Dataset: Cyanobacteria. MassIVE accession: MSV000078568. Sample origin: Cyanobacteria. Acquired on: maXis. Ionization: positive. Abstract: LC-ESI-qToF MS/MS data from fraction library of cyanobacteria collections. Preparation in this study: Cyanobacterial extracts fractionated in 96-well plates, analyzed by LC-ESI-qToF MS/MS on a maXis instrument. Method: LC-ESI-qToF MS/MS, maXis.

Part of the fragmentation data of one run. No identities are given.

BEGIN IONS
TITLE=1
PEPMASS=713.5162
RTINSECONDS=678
156.0629 6
171.1634 6
194.0816 7
231.1080 6
235.1253 7
252.1851 6
252.2736 6
321.2018 6
323.0879 6
377.2026 6
401.1708 6
444.2924 7
448.1014 6
515.3331 6
533.3804 6
534.4550 6
547.5715 6
562.4680 6
574.1447 7
596.4911 6
622.3885 6
649.4599 6
653.8599 6
666.3832 7
673.3735 6
682.3590 6
684.4298 10
702.3430 6
709.4887 45
709.5607 7
710.4962 17
710.9341 6
711.3895 7
711.4883 13
711.8801 6
713.5141 100
END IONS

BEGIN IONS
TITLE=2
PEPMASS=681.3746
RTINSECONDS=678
203.0701 9
269.1300 9
274.2577 10
334.3020 7
342.2644 9
362.9713 8
391.3650 11
394.7427 8
407.3053 8
407.9081 8
429.2849 9
444.2882 8
478.2225 7
485.4442 13
497.2811 8
502.9784 10
515.4912 10
538.7582 9
550.4857 8
595.5145 8
610.5630 8
611.4683 8
628.5708 10
638.0473 9
640.4527 7
651.4447 8
653.6309 8
661.5674 7
677.4247 10
678.5223 11
678.8848 8
678.9303 9
679.3383 11
679.4298 9
679.5435 8
681.3764 100
END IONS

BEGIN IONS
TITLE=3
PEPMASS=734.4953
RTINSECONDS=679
163.0642 2
165.0475 2
181.8420 2
195.0669 2
237.1160 2
242.2928 2
291.2061 3
315.1765 2
324.2835 2
412.4503 2
416.3277 2
424.2445 2
430.9312 2
454.2609 7
455.2557 3
456.2563 4
475.3188 2
477.2103 2
494.5590 3
496.2778 2
507.2989 2
524.3309 2
551.5226 2
590.5118 2
596.2910 2
655.5090 3
692.8954 2
699.4929 2
703.8936 2
720.5346 2
730.0811 2
730.7427 2
731.5959 3
732.4668 2
732.5748 3
734.4957 100
END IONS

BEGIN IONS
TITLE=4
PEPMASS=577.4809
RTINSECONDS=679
107.0879 9
111.0729 8
125.1346 8
134.0997 8
135.1134 7
137.1360 10
151.1173 10
163.1506 8
239.2415 8
241.1540 9
254.2878 8
273.2299 8
295.1661 7
311.2577 6
321.2049 7
367.3713 10
393.4106 7
488.4037 7
519.5610 10
538.4479 5
539.3045 7
544.5104 8
558.4809 7
568.3878 8
574.2392 7
574.4049 7
574.4698 5
574.5399 15
574.8212 7
575.0026 8
575.4083 17
575.4508 22
575.5325 7
577.4792 100
END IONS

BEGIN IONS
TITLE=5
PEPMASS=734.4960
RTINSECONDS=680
175.1279 3
177.0532 3
236.2183 4
239.2380 4
243.0736 3
258.1933 4
266.2765 3
268.2287 3
279.2897 5
292.1879 3
363.9262 4
375.1824 3
379.2451 3
407.2783 4
415.1135 3
428.3973 3
447.2787 3
454.2685 6
455.2343 4
470.1121 5
477.3378 4
478.2227 3
494.5624 3
613.3152 3
626.8433 4
654.2242 3
700.9698 5
703.9080 4
716.5425 3
731.5222 4
732.4265 6
732.4685 3
732.5790 4
732.6794 5
732.8232 4
734.4943 100
END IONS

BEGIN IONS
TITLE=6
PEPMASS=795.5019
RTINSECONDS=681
97.0233 15
101.0259 15
127.0384 29
133.1010 15
171.1082 15
243.0809 18
257.1326 18
265.1960 15
313.2038 19
313.2751 29
338.2687 25
430.3109 17
463.4899 17
475.3483 16
484.3031 17
495.3080 30
496.2946 18
497.3086 40
498.3193 29
511.2954 17
513.3672 16
519.2954 48
520.2905 22
521.2490 15
521.3104 100
522.3111 22
525.5063 19
541.2792 17
597.4860 26
724.5028 15
729.0045 15
791.5292 42
792.4487 26
792.5337 49
793.5381 66
795.4952 96
END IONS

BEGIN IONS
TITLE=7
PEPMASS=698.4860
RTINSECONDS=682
162.1097 7
191.1146 9
250.1436 8
259.1282 7
263.1227 8
265.0147 8
311.2924 17
345.3597 7
346.1665 7
358.2271 7
362.9248 10
366.2006 7
420.5165 7
439.3393 14
442.2505 8
520.5724 7
527.1002 10
605.5211 7
654.4282 8
656.5889 7
659.4633 8
665.8985 8
690.5912 8
694.3716 8
694.8972 7
695.3653 10
695.5297 72
695.8892 7
696.3815 14
696.5335 46
698.4863 100
END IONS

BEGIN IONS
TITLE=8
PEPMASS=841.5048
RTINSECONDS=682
110.0345 4
215.1185 5
299.0748 5
311.2602 7
313.2823 7
321.1773 4
339.1994 4
495.2940 12
497.3086 9
498.3128 5
518.2813 6
773.5144 100
774.5187 41
775.5224 14
779.5311 25
795.4949 6
837.4675 7
838.4794 9
838.5811 7
839.4823 6
839.5549 9
END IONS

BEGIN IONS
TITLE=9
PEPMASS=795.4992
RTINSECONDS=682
125.9908 17
127.0408 15
145.1029 16
155.0695 15
161.0977 15
161.1356 16
179.1065 16
191.1421 18
199.1716 20
210.9933 18
239.2406 16
240.2397 18
263.2336 27
273.2196 15
313.2709 33
314.2737 16
454.2598 15
457.3234 15
464.3905 16
475.3365 16
495.2979 21
497.3093 43
498.3148 24
503.2806 15
519.2913 81
520.2874 20
521.3083 100
522.2995 31
522.3359 16
563.4628 17
625.9570 15
791.5231 24
791.9700 16
792.5330 23
793.5445 36
795.4988 20
END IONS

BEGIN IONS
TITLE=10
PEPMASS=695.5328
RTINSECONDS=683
177.0511 3
184.8497 3
279.1967 4
362.2736 3
391.9240 3
427.2046 3
439.3300 18
439.4013 3
440.3369 9
441.3255 3
481.2494 3
521.1957 3
562.4894 4
584.9776 3
587.6379 3
589.1200 3
622.9542 3
650.9667 4
659.3647 6
659.8709 5
665.4188 3
674.6596 4
688.5019 3
691.4459 6
691.5709 3
692.4117 8
692.4474 4
692.5786 3
692.9033 6
693.0291 3
693.3774 5
693.4196 3
693.4720 3
695.5319 100
END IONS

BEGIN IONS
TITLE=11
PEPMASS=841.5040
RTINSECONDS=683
45.9797 6
185.0906 4
327.3013 4
343.4176 4
362.9249 4
427.0811 4
475.3248 7
495.2938 11
497.3076 16
498.3085 8
517.2753 6
537.3081 9
559.2811 6
588.4197 5
618.1053 4
637.4135 4
704.4221 5
772.0228 5
773.3340 6
773.3782 5
773.4242 7
773.5182 100
774.5200 36
775.5175 15
776.5298 9
779.5269 31
780.5237 6
795.5089 7
796.4734 10
837.6083 5
838.4608 5
838.5698 7
END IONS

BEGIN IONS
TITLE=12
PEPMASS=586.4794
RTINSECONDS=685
153.1228 2
157.1038 3
164.0696 3
175.1467 2
191.1093 3
241.0860 3
252.2733 2
259.2054 3
269.2342 3
275.2404 2
287.2412 3
288.0999 2
293.1998 3
311.2585 2
313.2711 5
333.2444 3
334.2565 2
341.3293 3
359.2152 3
398.4680 2
409.7265 2
493.6697 3
505.1808 3
523.0601 3
551.3684 3
571.4659 2
572.4711 4
582.5392 3
583.2985 3
583.3380 3
583.4973 3
583.8274 3
583.8711 3
584.4637 6
584.8467 2
586.4810 100
END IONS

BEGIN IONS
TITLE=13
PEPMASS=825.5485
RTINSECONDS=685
95.0865 5
103.0486 6
121.1021 5
145.0504 6
157.1187 6
177.1675 6
203.0500 5
205.2026 7
226.9480 6
255.1600 7
263.1274 9
267.2067 5
271.2431 5
285.2221 6
287.1211 6
297.2317 5
361.2696 9
386.2743 5
421.7505 6
505.3194 5
519.2902 13
521.3318 9
547.3242 27
548.1531 7
548.3214 6
589.2791 5
645.4784 5
699.0493 7
723.3422 6
761.5125 13
809.5453 6
820.9299 5
821.5848 5
822.5609 8
823.7802 6
825.5477 100
END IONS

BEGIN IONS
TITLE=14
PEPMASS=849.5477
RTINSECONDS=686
329.2068 2
495.2922 12
496.2988 3
545.3076 17
546.3126 9
779.5269 46
780.5338 18
781.5308 10
782.5312 2
801.5135 3
846.5739 2
847.5361 3
849.5504 100
END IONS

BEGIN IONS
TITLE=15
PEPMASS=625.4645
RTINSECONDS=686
157.1064 1
184.1441 1
254.2785 1
255.8233 1
301.2636 1
313.2188 1
313.3068 1
353.1304 1
355.2993 1
358.3685 1
395.6802 1
418.4629 1
425.3062 1
561.1561 1
579.3447 1
587.8889 1
591.0009 1
591.7704 1
593.3265 1
594.4963 1
615.3573 1
618.7142 1
619.2242 1
620.0715 1
621.7462 1
622.3989 1
622.5792 1
622.6150 1
622.8997 1
623.2641 1
623.3497 1
623.3891 1
623.4560 1
625.4656 100
END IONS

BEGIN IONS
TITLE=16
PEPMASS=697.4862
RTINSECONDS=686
179.1841 2
183.0709 2
195.0782 2
209.2252 2
256.9036 2
257.2104 3
285.2409 2
332.1877 3
390.2945 2
407.1565 2
430.9771 2
439.3264 8
440.3393 4
440.5119 2
441.2443 6
448.2360 2
469.2774 15
470.2770 5
482.2126 4
491.2585 2
497.3008 7
498.3088 3
542.4971 2
562.4865 2
563.4782 3
594.9266 2
595.2880 3
634.4122 2
677.4965 2
691.8022 2
694.3625 4
694.4340 2
695.3779 5
695.4730 3
695.5316 21
697.4858 100
END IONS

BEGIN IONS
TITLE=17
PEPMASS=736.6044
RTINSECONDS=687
162.0189 5
221.9003 6
226.9477 5
261.1511 6
262.2412 7
277.2884 6
287.1382 6
302.2524 7
313.1835 6
319.1218 6
340.1612 5
340.2819 75
341.2832 40
396.2679 5
410.2904 13
411.2914 6
430.9119 9
454.2578 7
455.2607 5
464.3571 5
522.4110 14
523.4172 6
560.4586 6
564.4649 10
576.5170 6
595.4782 9
673.5074 5
698.4816 6
699.5076 6
718.6057 11
732.5662 10
732.8282 6
733.0048 5
733.5193 9
734.4995 19
736.6031 100
END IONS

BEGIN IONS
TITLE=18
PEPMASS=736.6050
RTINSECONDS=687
294.9513 2
299.2636 2
335.2564 2
340.2825 32
341.2825 10
342.2908 3
396.2655 2
397.2764 2
410.2976 2
430.9205 2
438.3350 2
480.3592 2
494.5582 2
495.5740 2
508.3931 4
522.4129 4
548.4570 2
564.4583 4
565.4776 2
577.4641 2
594.4713 2
606.4843 2
620.5182 2
622.5079 2
699.0136 2
703.3788 3
718.5973 4
719.5878 2
733.4797 3
733.5204 2
733.8480 2
733.9713 2
734.4028 2
734.4919 9
734.5850 2
736.6053 100
END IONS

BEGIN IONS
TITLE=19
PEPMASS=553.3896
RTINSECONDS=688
95.0808 7
97.0687 7
171.1010 6
205.1602 6
227.1915 7
228.1944 6
240.2620 6
250.2575 10
258.2678 7
262.2523 35
263.2606 20
264.2669 7
272.2902 7
274.1556 7
280.2696 12
281.2834 7
296.2310 7
313.1844 27
314.2449 6
325.1699 6
482.5807 7
497.2813 10
505.5396 6
516.4610 14
516.4930 8
517.4708 10
531.0481 7
534.4940 14
535.4875 13
550.4808 12
550.6253 10
551.3705 8
551.4268 6
551.4731 11
551.8789 6
553.3887 100
END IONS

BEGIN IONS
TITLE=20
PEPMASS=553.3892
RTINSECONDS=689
135.1158 8
150.1305 8
198.0499 9
218.1950 8
240.2586 9
245.2294 8
250.2499 25
262.2520 54
264.2621 10
272.2593 13
275.7559 8
279.1906 9
280.2558 10
282.2763 16
313.1790 29
323.2629 10
387.2961 9
437.2594 10
486.3519 7
497.2783 8
504.4673 10
510.3745 8
516.4739 15
517.4833 13
534.4880 57
534.5505 14
535.4896 12
536.5042 9
550.4597 17
550.5548 8
550.6091 13
551.3539 9
551.4153 10
551.4791 19
551.6295 13
553.3893 100
END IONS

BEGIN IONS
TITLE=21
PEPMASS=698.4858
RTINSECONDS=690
143.0844 4
150.0915 4
173.1584 5
223.1086 5
259.2087 4
282.2786 4
285.2406 5
286.2989 5
294.9337 4
311.2587 8
342.1168 5
375.2527 5
411.2791 5
439.3216 7
454.3836 5
459.3184 4
469.3022 7
473.3701 5
482.2108 4
483.2274 5
497.3169 8
561.7926 6
562.4614 4
613.3049 5
642.8266 6
654.3988 4
670.2878 5
679.6056 4
682.5663 6
691.2620 5
695.3641 10
695.5259 24
696.3714 6
696.4815 100
696.5938 6
698.4850 74
END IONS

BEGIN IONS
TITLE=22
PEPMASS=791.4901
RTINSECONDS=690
311.2553 5
326.2686 4
469.2775 7
495.2966 11
497.3078 4
516.2366 4
723.5017 100
724.5056 38
725.5049 14
787.5223 6
788.5325 10
789.5111 8
791.4991 6
END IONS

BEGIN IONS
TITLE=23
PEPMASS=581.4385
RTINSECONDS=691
62.0522 1
142.9427 1
162.9931 1
174.1525 1
227.1940 1
247.1499 1
282.2886 2
283.1252 1
314.2833 1
349.8801 1
358.2390 1
371.3725 1
374.3279 1
381.2606 2
382.2675 1
480.5049 1
501.9696 2
503.5851 1
507.3080 1
508.2903 1
514.0862 1
521.4274 1
522.6234 1
535.7774 1
538.3558 1
557.3340 2
560.5125 2
578.4708 2
578.5052 1
578.5775 1
579.4693 3
581.4379 100
END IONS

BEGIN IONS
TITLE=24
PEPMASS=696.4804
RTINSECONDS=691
142.9368 8
155.0871 9
158.9578 7
161.0575 7
169.0994 7
185.1312 7
201.0922 8
264.2658 7
285.2332 13
300.3009 8
312.3035 9
312.8454 8
339.2220 9
377.2370 8
439.3264 15
469.2655 12
469.2919 14
473.3525 9
482.2697 7
483.2180 9
521.4542 10
554.4757 13
555.4807 15
563.4827 11
648.4858 7
677.5265 7
692.4489 8
692.8922 15
692.9376 8
693.4237 14
694.3644 35
694.4955 11
694.5583 15
694.6099 7
694.9374 7
696.4809 100
END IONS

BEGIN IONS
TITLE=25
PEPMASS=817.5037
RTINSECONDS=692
495.2914 19
496.2914 5
747.4971 6
749.5168 100
750.5218 47
751.5233 12
771.5034 5
END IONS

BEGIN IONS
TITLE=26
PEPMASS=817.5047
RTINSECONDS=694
495.2942 29
496.2986 10
749.5186 100
750.5211 53
751.5193 13
752.5203 5
771.4764 5
END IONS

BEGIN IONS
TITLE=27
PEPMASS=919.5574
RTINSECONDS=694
215.1425 26
243.1490 20
244.1711 25
281.1097 21
405.2273 25
478.2748 25
492.2608 23
492.3005 26
495.2992 62
503.2390 33
520.2516 24
551.2758 23
560.2328 29
591.2676 26
592.2712 43
606.2430 20
625.3167 22
641.2841 20
651.4600 24
659.2834 20
670.5669 20
677.9708 23
679.4507 20
749.5245 100
750.5186 62
790.3250 23
815.5576 38
823.5278 20
832.5598 21
857.5305 32
875.5662 34
879.6738 21
896.6735 23
916.6670 26
917.5668 45
919.5665 81
END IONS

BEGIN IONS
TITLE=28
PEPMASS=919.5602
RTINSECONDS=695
165.1551 16
181.1209 18
219.2195 20
241.0770 17
266.9273 18
342.1281 18
420.7870 16
453.2858 16
495.2924 18
503.2476 33
504.0859 17
515.2516 17
521.3006 17
548.2376 16
558.6556 18
591.2582 58
592.2618 35
592.3566 16
638.2734 18
659.2946 23
664.5552 18
677.2849 20
749.5117 78
750.0284 17
750.5208 45
783.5967 20
791.4498 16
815.5166 17
832.5661 16
857.5535 17
887.5540 16
902.5316 20
916.6129 20
917.6124 18
917.6642 32
919.5491 100
END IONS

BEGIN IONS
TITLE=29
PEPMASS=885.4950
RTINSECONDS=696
198.2238 8
207.0316 8
228.1011 11
274.1488 9
344.0894 9
346.8083 9
405.2312 9
469.2768 22
470.2820 8
474.2439 8
495.3012 24
496.2870 9
535.2897 8
537.3223 8
544.2975 10
547.3758 8
567.4256 8
592.0225 12
592.2695 8
609.2643 15
610.2603 14
610.3040 10
643.4278 10
673.9158 11
748.8951 8
749.3581 8
749.5156 100
749.6196 8
749.7068 11
750.5200 38
750.6227 10
817.5071 9
851.1775 8
882.5684 9
882.6549 8
882.7339 8
END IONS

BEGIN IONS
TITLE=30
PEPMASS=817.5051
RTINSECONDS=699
259.0843 5
469.2690 8
473.3106 6
495.2893 10
496.2961 4
521.3140 8
641.5750 4
749.5166 100
749.6080 5
750.5186 43
751.5196 10
751.5280 13
752.5236 4
771.5027 4
772.5005 4
773.5101 5
815.5098 6
END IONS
